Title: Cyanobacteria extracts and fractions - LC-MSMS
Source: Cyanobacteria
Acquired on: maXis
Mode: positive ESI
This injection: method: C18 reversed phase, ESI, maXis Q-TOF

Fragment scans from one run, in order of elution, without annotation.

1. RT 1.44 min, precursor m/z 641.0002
640.995  15
622.035  19
603.027  13
602.028  100

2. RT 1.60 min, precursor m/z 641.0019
640.996  40
622.030  35
602.022  100
550.920  23
498.660  25
410.803  24

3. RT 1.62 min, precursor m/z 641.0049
641.003  24
623.043  16
622.029  49
602.020  100
582.023  13
509.449  11
435.970  11
323.157  12

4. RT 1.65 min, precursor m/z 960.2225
645.011  18
644.012  100
622.027  5
358.200  5
357.194  7
341.200  32
340.186  15
339.185  41
337.172  6

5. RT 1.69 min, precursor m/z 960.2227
645.010  6
644.011  100
622.034  5
357.196  10
342.206  4
341.198  23
340.187  15
339.186  37
226.939  3
90.950  4

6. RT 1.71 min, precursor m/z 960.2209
645.011  12
644.012  100
358.206  5
357.199  12
341.195  34
340.192  12
339.283  7
339.185  43
90.951  5

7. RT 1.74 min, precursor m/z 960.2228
645.016  13
644.013  100
622.030  5
357.193  10
343.213  5
343.177  4
341.196  27
340.185  24
339.183  62

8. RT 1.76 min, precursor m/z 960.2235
646.012  3
645.010  16
644.012  100
357.192  11
343.216  5
342.203  11
341.199  23
340.184  8
339.185  38
226.930  3

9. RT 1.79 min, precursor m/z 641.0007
622.031  42
603.030  26
602.018  100
506.415  23
339.188  25
158.943  23

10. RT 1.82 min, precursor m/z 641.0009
623.011  14
604.027  16
602.018  100
582.010  17
560.838  16
512.872  18
324.892  18
288.907  15
280.931  16

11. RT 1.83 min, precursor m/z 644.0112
644.011  100
622.022  5
603.023  5
602.021  19
582.004  7
327.224  10

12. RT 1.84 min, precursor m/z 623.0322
623.032  100
558.016  26
541.005  9
540.004  80
477.985  31
475.989  17
457.978  4
455.983  15
415.966  10
413.971  12
393.963  16
351.951  6
331.943  8
289.931  4

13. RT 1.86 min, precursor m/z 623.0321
623.032  100
558.015  24
541.009  10
540.004  75
477.986  32
475.989  15
457.978  5
455.983  13
415.965  11
413.972  10
393.963  15
351.951  5
331.944  9
289.931  5

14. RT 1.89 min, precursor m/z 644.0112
644.008  100
640.995  5
602.026  21
586.836  4
517.996  5
514.849  4
458.851  4
409.883  4
386.876  4

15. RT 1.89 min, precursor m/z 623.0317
623.032  100
558.015  23
541.007  9
540.004  82
477.986  30
475.990  16
457.979  5
455.983  13
415.966  10
413.971  10
393.963  16
353.947  4
351.950  7
331.943  8
289.930  4

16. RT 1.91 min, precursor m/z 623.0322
623.032  100
558.015  26
541.008  9
540.004  81
478.982  4
477.985  32
475.989  18
457.977  6
455.983  16
415.967  11
413.971  10
393.964  17
353.946  4
351.952  6
331.944  10
289.932  5
287.934  4

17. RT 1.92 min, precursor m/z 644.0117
644.010  100
622.031  7
602.030  33
562.040  5
529.112  5
386.811  6
340.871  7

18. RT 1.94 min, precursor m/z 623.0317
623.032  100
558.014  27
541.008  8
540.004  78
477.985  29
475.990  18
457.978  4
455.983  17
415.966  11
413.969  11
393.964  18
351.950  7
331.943  12
289.931  6
269.922  4

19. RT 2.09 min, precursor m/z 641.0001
641.009  23
622.021  11
603.028  18
602.023  100
544.890  10
472.862  11
431.983  10
327.221  15
325.210  20

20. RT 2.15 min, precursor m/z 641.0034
622.021  45
602.024  100
582.015  21
547.785  24
327.182  21
158.942  19

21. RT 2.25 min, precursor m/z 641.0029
622.029  41
603.028  38
602.021  100
559.909  18

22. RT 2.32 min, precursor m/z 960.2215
746.524  6
646.016  6
645.007  16
644.010  100
622.025  5
558.804  4
358.190  8
357.195  16
342.206  7
341.194  18
340.188  19
339.181  46
90.947  4

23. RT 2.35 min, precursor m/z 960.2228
645.016  5
644.012  100
622.027  6
358.199  6
357.197  12
342.197  4
341.197  29
340.183  19
339.182  71
158.941  8

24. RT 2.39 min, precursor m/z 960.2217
846.426  4
646.020  4
645.018  15
644.012  100
622.032  5
357.190  5
343.216  5
342.206  12
341.198  36
340.185  17
339.184  65

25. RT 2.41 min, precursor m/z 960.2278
646.011  5
645.017  34
644.011  100
622.033  9
357.190  5
355.058  5
342.204  5
341.195  42
340.188  23
339.185  70
267.851  5
158.944  5

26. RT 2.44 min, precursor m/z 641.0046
641.004  22
602.019  100
324.888  17
318.482  22

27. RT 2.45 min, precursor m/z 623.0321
623.032  100
558.015  27
541.007  9
540.003  83
477.985  31
475.990  21
457.977  6
455.982  17
415.966  11
413.971  12
393.962  20
351.951  8
331.944  8
290.916  4
289.931  6
287.934  4

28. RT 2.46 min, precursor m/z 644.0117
644.009  100
639.932  5
637.973  5
622.039  6
622.008  5
602.026  14
455.978  4
325.201  5
300.884  4

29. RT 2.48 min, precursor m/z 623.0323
623.032  100
558.016  27
541.008  9
540.004  85
478.981  4
477.984  29
475.990  17
457.978  4
455.984  15
415.967  11
413.972  12
395.958  4
393.964  18
351.951  6
331.943  9
290.914  4
289.930  6

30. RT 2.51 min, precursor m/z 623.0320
623.032  100
558.014  26
541.007  12
540.003  88
477.985  33
475.990  19
457.981  6
455.983  15
415.968  11
413.969  12
393.963  18
351.950  7
333.940  4
331.942  9
329.948  4
290.914  4
289.931  7
269.923  4

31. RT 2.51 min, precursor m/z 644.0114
644.012  100
637.198  4
602.022  27
376.828  4

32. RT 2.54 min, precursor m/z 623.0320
623.032  100
558.015  29
541.005  9
540.004  84
477.984  31
475.990  18
457.978  6
455.983  14
415.965  11
413.971  11
393.963  17
353.947  4
351.951  8
333.939  4
331.944  10
289.931  5
287.936  4

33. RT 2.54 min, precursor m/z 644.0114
644.010  100
622.031  8
603.020  6
602.020  23
473.797  5
455.975  6
341.198  8
325.199  5
322.858  5

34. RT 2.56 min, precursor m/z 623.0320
623.032  100
558.014  25
541.006  9
540.003  84
478.981  4
477.986  33
475.990  18
457.977  5
455.983  15
415.968  10
413.969  13
393.962  17
353.946  4
351.951  7
331.943  11
329.948  4
289.931  5
269.923  4

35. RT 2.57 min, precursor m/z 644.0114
644.012  100
622.036  8
602.027  21
289.946  5

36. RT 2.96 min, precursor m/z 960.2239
699.772  4
646.008  5
645.016  24
644.012  100
358.196  6
357.196  10
343.208  6
342.201  14
341.200  25
340.192  12
339.184  50
135.949  7

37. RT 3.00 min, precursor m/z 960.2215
645.016  11
644.011  100
622.025  9
359.199  5
357.195  9
343.212  5
342.192  6
341.198  28
340.193  8
339.182  51
158.942  6

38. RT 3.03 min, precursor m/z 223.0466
210.994  6
209.994  7
208.994  91
208.015  14
207.014  100
196.956  9
194.977  8
191.983  14
190.982  64
176.958  4
169.012  5
150.998  12
132.989  4
97.940  4
84.930  6
73.015  7

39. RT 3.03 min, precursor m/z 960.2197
943.547  6
941.532  7
800.460  10
645.023  17
644.014  100
622.027  6
387.200  11
386.199  22
357.192  6
343.217  11
341.199  26
341.159  9
340.186  9
339.183  41
308.148  5
209.108  7
181.108  6
158.941  6

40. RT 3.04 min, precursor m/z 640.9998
641.009  21
638.142  17
622.020  35
603.027  19
602.016  100
515.509  17
337.176  20
327.218  19
323.194  18

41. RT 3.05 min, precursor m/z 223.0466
214.969  4
210.990  10
209.996  11
208.994  100
208.015  10
207.014  93
196.957  5
192.981  6
191.983  12
190.982  79
178.944  5
176.963  5
169.013  9
162.949  4
151.001  8
132.988  6
91.027  3

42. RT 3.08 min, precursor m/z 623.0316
623.032  100
558.015  30
541.007  9
540.003  84
477.985  32
475.990  20
457.980  6
455.983  20
415.967  11
413.970  15
395.959  5
393.963  20
373.955  4
353.946  4
351.952  8
331.943  10
329.949  4
289.930  7

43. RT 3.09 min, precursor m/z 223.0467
216.967  8
210.977  8
209.994  15
208.994  100
208.017  22
207.014  100
191.980  12
190.982  63
189.001  9
176.962  14
151.002  8
140.940  7
113.937  8
97.963  8
73.014  12

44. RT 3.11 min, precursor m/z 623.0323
623.032  100
558.015  28
541.006  9
540.004  88
477.986  33
475.989  21
457.979  5
455.983  20
415.966  12
413.971  13
393.963  18
351.952  7
333.938  4
331.944  12
329.947  4
291.926  4
289.931  7
269.923  5

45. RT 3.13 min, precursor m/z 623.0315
623.032  100
558.014  27
541.006  10
540.004  81
477.985  29
475.988  16
457.978  6
455.981  16
415.966  12
413.971  11
395.960  5
393.963  20
373.955  5
351.950  6
333.939  4
331.943  9
289.931  6
269.925  4

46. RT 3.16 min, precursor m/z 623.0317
623.032  100
558.014  23
541.007  9
540.004  78
477.985  27
475.989  17
457.979  6
455.982  14
415.967  12
413.971  11
393.963  19
353.946  4
351.952  4
331.943  10
289.932  5

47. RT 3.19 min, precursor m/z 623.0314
623.032  100
558.013  24
541.006  9
540.004  83
478.986  4
477.985  30
475.988  18
457.978  5
455.981  18
415.966  14
413.970  12
393.962  18
373.957  4
351.951  7
331.943  10
290.915  4
289.931  5
269.924  4

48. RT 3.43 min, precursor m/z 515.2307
515.231  100
506.727  9
506.224  15
493.717  9
493.215  8
457.698  7
457.192  9
456.684  15
449.166  7
447.686  7
435.182  8
434.678  14
377.153  13
354.153  12
309.120  8
308.117  43
294.118  9
150.068  77

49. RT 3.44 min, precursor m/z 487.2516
419.226  16
385.206  11
384.706  15
375.704  15
326.139  11
295.152  23
268.114  51
243.095  11
215.100  25
203.082  13
173.069  11
170.096  43
170.074  46
167.060  13
151.071  15
150.068  100
142.100  24
120.056  11

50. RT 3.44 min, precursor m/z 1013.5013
1013.505  100
996.502  2
995.494  2
969.485  2
738.285  1
516.250  2
515.729  1
515.234  2
158.938  2

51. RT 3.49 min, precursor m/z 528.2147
512.286  22
468.256  22
385.717  37
377.215  35
376.711  56
373.067  24
371.721  22
328.191  20
326.160  34
308.149  74
298.165  31
229.984  94
227.985  94
226.138  21
215.101  52
170.075  95
142.062  100
114.065  49

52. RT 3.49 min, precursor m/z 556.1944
556.194  100
547.690  8
547.191  13
546.191  10
545.238  14
534.182  12
533.181  10
525.175  8
524.177  8
507.219  9
388.029  21
386.032  18
378.158  10
369.154  8
355.157  10
333.143  8
229.983  35
227.985  38

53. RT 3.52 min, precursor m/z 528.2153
512.287  21
377.210  17
376.713  38
375.065  23
373.068  18
328.193  19
326.160  40
308.149  49
298.164  31
229.983  82
227.986  91
226.138  21
215.101  44
185.072  22
171.079  17
170.075  100
142.062  70
114.065  49

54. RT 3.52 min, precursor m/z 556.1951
556.194  100
547.189  16
546.190  18
545.239  17
534.180  13
533.181  15
524.176  9
507.223  16
388.028  30
386.031  23
378.162  14
355.156  17
346.151  9
333.140  10
282.117  9
273.111  11
229.983  52
227.986  53

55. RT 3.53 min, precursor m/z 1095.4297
1095.427  100
1093.432  90
1051.398  4
1049.400  4
386.197  4

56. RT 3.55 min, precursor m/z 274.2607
274.261  100
257.252  3
256.250  16
245.142  2
230.233  5
208.942  2
206.965  2
117.971  2
106.059  6
104.042  2
99.958  3
88.047  12
84.929  3
70.033  2

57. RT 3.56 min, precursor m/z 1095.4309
1095.429  100
1093.434  88
1080.598  6
1079.594  11
1078.587  22
1051.417  5
576.302  7
469.247  6
436.224  4
435.227  5
410.219  12
386.197  39
309.159  5
308.150  6
295.151  4
209.114  15
181.115  5
150.069  5

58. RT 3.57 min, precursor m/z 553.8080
451.265  31
408.207  31
391.224  18
334.162  33
324.144  31
306.133  78
229.984  30
227.986  31
186.131  40
181.114  44
168.081  68
150.068  100
142.062  26
140.083  96
140.047  51
136.088  39
112.049  44
70.033  19

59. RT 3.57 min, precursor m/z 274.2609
274.261  100
257.255  3
256.248  17
250.925  2
232.910  2
230.229  2
190.924  1
176.916  2
158.909  4
156.868  2
106.058  6
102.063  4
99.955  2
88.045  7
70.034  5

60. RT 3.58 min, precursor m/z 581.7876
581.790  35
505.719  5
505.226  7
504.253  9
503.749  29
503.250  55
499.714  7
499.218  7
492.709  7
492.210  10
490.235  20
489.734  66
489.234  100
430.692  5
274.132  11
168.079  8
150.069  22
140.083  4

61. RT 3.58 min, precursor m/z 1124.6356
1107.627  31
1106.624  46
921.519  17
700.410  19
699.410  43
605.336  31
604.331  64
491.243  52
408.206  100
386.199  69
380.207  20
334.167  36
306.133  81
209.110  19
195.093  17
168.082  37
150.069  20
140.047  21

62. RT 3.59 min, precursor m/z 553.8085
491.246  20
451.767  22
451.266  29
408.208  27
401.731  24
334.167  41
306.133  71
295.154  21
209.111  22
186.129  19
186.092  22
181.114  51
168.080  63
150.068  100
140.083  74
140.047  52
136.088  28
112.048  32

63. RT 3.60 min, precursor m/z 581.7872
581.789  33
579.775  5
504.252  16
503.750  50
503.248  77
500.220  6
499.716  13
499.219  13
492.711  6
492.218  5
490.728  8
490.234  17
489.734  70
489.233  100
430.692  8
274.131  9
150.069  30
140.084  6

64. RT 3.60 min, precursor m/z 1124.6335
1107.625  26
1106.625  43
699.411  33
605.336  33
604.333  71
491.246  51
409.210  25
408.205  100
387.202  18
386.200  76
380.212  33
335.170  17
334.167  64
306.132  65
209.109  17
195.094  17
168.081  44
140.046  27

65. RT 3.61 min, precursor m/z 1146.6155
1146.617  100
1133.485  13
1132.490  31
1131.491  24
1130.487  38
550.286  28
547.155  13
466.112  57
465.116  23
464.113  81
420.187  14
409.202  16
391.191  21
384.206  37
215.121  20
209.110  36
181.113  22
168.081  11

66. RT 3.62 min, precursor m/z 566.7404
409.201  37
392.195  27
391.190  100
384.205  26
344.695  47
308.147  27
250.103  26
229.985  59
227.986  53
225.106  24
215.122  54
197.111  45
181.112  43
150.068  29
142.063  86
140.084  33
136.088  76
114.065  51

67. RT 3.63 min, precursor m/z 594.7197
594.721  27
516.173  16
515.675  45
515.172  100
514.673  39
514.175  75
505.169  8
499.212  18
498.709  17
352.048  10
337.137  9
328.134  10
314.134  10
229.983  11
227.985  14
168.081  12
150.069  12
140.083  11

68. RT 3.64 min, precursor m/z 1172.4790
1172.482  100
1170.481  70
1156.584  7
1155.591  11
1154.587  17
1013.391  14
1012.392  9
1011.385  15
602.317  6
519.222  7
452.238  7
437.237  8
436.239  32
436.186  22
334.163  7
251.121  6
168.081  14
140.084  7

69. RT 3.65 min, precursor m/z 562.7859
417.208  18
403.194  16
391.189  10
308.147  11
298.149  11
251.123  10
243.098  10
215.102  26
197.111  12
186.092  17
181.113  19
168.081  100
150.070  68
142.062  12
140.083  93
136.089  11
114.063  12
70.033  17

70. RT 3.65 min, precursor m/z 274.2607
274.261  100
256.248  14
254.233  2
231.238  3
230.942  2
212.222  2
173.129  2
133.077  3
106.059  12
102.063  4
88.046  8
70.032  3

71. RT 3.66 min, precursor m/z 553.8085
422.801  12
417.205  18
334.164  26
306.137  24
295.152  15
274.126  15
209.108  22
186.130  17
186.090  15
181.112  31
170.075  18
169.082  12
168.081  69
150.069  58
140.083  100
136.088  25
112.048  14
70.033  19

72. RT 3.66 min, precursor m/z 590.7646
590.764  22
514.171  19
499.212  33
498.712  77
498.209  100
496.219  23
490.239  21
409.203  18
391.189  35
361.691  16
250.105  18
229.983  25
227.987  42
215.121  36
170.076  24
150.068  35
142.063  50
114.064  27

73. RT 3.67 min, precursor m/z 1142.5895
1126.577  21
1125.585  61
1124.583  69
959.500  23
588.305  20
503.225  34
464.107  22
436.237  53
422.219  30
421.194  17
420.186  100
352.177  21
326.140  18
298.144  17
243.096  57
209.110  25
168.081  45
150.067  22

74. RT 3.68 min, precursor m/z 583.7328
580.781  36
492.209  37
489.225  31
488.725  59
488.225  89
391.190  100
361.688  32
308.148  28
243.098  28
229.982  76
227.986  68
215.102  48
197.109  41
170.075  83
150.068  34
142.063  90
140.083  31
114.065  52
